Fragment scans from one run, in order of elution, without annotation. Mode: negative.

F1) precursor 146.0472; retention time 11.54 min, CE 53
52.720,530
54.731,599
56.048,504
60.527,609
78.736,591
79.423,658
91.990,999
113.588,670

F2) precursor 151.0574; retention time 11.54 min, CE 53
56.032,544
64.029,606
64.884,595
74.939,731
91.992,867
106.064,999

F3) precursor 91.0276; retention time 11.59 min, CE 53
66.490,989
67.876,999
84.501,986

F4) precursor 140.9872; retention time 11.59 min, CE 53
55.894,837
62.573,894
64.404,999
68.363,919
68.783,811
74.268,877
79.764,859

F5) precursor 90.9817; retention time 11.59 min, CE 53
64.289,999

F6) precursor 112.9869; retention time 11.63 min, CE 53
68.996,999
105.894,10
112.987,36

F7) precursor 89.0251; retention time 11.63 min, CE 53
56.766,25
70.120,30
81.536,34
89.025,999

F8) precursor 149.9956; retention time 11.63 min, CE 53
61.968,467
62.942,382
72.887,414
78.014,425
91.990,999
97.136,446
103.991,435
149.995,724

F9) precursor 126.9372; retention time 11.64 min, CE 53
53.952,166
82.946,999
91.988,469
91.995,359

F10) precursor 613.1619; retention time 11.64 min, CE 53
56.963,686
63.923,698
306.079,945
331.964,999
536.687,965
595.431,889

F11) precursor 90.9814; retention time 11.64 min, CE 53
51.689,843
57.588,867
59.336,854
73.508,999

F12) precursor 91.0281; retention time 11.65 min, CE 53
53.560,795
59.985,999
60.080,699
64.248,797
75.708,792
85.332,844

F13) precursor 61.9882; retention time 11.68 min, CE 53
61.988,999

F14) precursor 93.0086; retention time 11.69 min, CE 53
65.015,804
75.095,654
86.898,700
93.011,999

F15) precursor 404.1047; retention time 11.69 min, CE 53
51.755,25
56.504,27
61.988,999
92.352,26
143.767,29
217.115,32
240.279,30
309.622,33

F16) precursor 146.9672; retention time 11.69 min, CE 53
58.746,31
61.988,999
68.407,34
85.301,35
91.989,53
91.994,60
107.513,36

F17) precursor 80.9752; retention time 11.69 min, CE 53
57.080,838
66.785,934
68.476,999

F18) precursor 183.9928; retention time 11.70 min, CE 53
53.003,65
68.996,999
69.999,573
91.991,125
113.990,134
125.957,72
138.843,72

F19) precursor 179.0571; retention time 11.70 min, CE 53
59.014,263
78.959,999
84.991,286
111.970,272
152.984,244

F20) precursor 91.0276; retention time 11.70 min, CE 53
53.425,999
56.310,965
68.679,969

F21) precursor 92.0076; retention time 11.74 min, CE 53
51.991,825
57.015,918
59.070,987
70.078,850
71.003,999
72.969,873
73.043,903

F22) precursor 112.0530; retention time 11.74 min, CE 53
74.122,34
91.993,49
112.053,999

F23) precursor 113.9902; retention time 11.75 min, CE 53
52.393,300
57.021,390
58.704,368
68.996,482
71.144,304
91.989,999

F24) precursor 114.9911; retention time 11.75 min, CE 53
54.095,214
75.849,293
77.456,232
91.987,527
91.994,999
97.427,304
100.618,255
113.342,260

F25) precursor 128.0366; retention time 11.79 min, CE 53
86.260,92
91.276,80
91.989,205
92.035,90
100.171,79
128.037,999

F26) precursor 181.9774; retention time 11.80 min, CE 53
52.423,125
53.718,150
57.756,135
91.991,999
107.767,187
113.990,252
127.185,179

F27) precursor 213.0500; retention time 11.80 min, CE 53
58.030,160
91.992,401
95.101,128
97.963,123
127.053,312
145.063,999

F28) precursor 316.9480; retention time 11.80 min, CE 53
65.945,129
75.883,140
75.907,168
91.992,999
94.105,174
112.987,163

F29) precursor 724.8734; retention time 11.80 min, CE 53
95.588,135
97.797,153
112.987,999
148.643,154
174.100,150
198.327,156
569.503,197

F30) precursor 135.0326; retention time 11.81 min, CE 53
65.015,538
66.010,220
73.989,120
89.025,269
92.026,999
109.947,166
135.033,580

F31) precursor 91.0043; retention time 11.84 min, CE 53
50.275,985
54.031,960
64.321,999
71.252,981
83.453,998
84.391,997

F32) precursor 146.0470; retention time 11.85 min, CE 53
91.992,507
102.057,999
128.037,427
146.047,456

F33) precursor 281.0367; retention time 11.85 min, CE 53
77.098,136
84.046,272
91.988,212
91.994,230
110.003,156
127.053,192
145.063,999

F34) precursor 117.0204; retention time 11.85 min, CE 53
61.965,297
70.912,361
73.030,999
91.993,999

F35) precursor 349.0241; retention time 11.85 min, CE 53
84.046,520
91.989,477
91.994,582
145.063,999

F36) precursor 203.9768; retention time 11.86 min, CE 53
77.011,401
80.966,999
115.923,264
120.114,247
142.178,241

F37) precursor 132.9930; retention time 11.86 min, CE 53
61.087,181
68.996,999
71.014,323
91.990,242
95.878,197
106.893,245
115.005,409
120.009,182

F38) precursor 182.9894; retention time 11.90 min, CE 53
68.996,999
112.987,268

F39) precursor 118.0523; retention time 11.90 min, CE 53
72.009,401
74.025,999
113.871,127
118.053,412

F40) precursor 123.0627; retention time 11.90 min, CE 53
50.633,157
75.013,599
77.029,999
88.540,208
123.063,356

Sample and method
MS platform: Thermo Q Exactive Orbitrap
Sample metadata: run type: pooled QC; chromatography: HILIC; Merck SeQuant ZIC-HILIC (150 x 2.1 mm, 5 µm); material: Duodenum; sample source: Quality Control; treatment group: Quality Control
Study: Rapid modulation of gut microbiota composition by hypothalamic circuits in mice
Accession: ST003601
